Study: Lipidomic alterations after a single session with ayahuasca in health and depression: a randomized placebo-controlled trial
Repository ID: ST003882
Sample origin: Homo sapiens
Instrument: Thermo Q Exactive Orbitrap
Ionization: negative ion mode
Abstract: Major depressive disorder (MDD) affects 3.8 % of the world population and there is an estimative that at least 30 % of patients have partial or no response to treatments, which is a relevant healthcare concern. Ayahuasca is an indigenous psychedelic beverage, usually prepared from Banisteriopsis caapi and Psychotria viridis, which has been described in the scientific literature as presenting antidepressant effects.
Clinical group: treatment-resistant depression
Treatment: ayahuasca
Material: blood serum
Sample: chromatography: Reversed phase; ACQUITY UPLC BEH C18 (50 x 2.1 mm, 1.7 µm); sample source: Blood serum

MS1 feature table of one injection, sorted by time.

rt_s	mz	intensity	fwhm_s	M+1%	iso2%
212	206.9805	8.1e4	49	-	-
213	361.2595	1.4e5	7	-	-
214	348.8755	2.0e5	106	-	-
214	378.9851	1.3e5	32	-	-
215	442.8665	1.7e5	123	-	-
215	184.0101	7.6e4	8	-	-
215	114.9363	7.2e4	33	-	-
215	251.1482	7.0e4	10	-	-
215	343.1762	7.0e4	14	-	-
215	169.1233	6.5e4	7	-	-
215	188.0352	1.5e5	33	-	-
215	125.9000	1.2e5	3	-	-
215	293.9455	9.7e4	40	-	-
215	173.0453	7.2e4	5	-	-
215	401.2178	7.0e4	27	-	-
215	153.0922	7.0e4	7	-	-
216	140.9733	1.1e5	12	-	-
216	543.2839	9.2e4	12	-	-
216	136.8631	8.0e4	7	-	-
217	424.8560	1.4e5	24	-	-
217	300.9120	7.1e4	18	-	-
217	305.2487	3.4e5	7	32	-
217	271.9256	7.2e4	13	-	-
217	334.9928	7.1e4	14	-	-
217	269.1394	6.6e4	4	-	-
217	127.8973	6.5e4	4	-	-
218	385.9704	1.6e5	106	-	-
218	412.8738	1.2e5	63	-	-
218	217.1081	8.4e4	23	-	-
219	201.0158	9.4e4	15	-	-
219	230.9345	7.6e4	8	-	-
220	336.8938	1.5e5	34	-	-
220	416.9743	7.5e4	7	-	-
220	189.9795	7.3e4	40	-	-
220	157.9941	6.8e4	7	-	-
220	129.0193	6.5e4	10	-	-
221	188.8976	2.0e5	207	-	-
221	190.8945	1.5e5	168	-	-
221	550.8398	8.9e4	35	-	-
221	253.1445	6.5e4	9	-	-
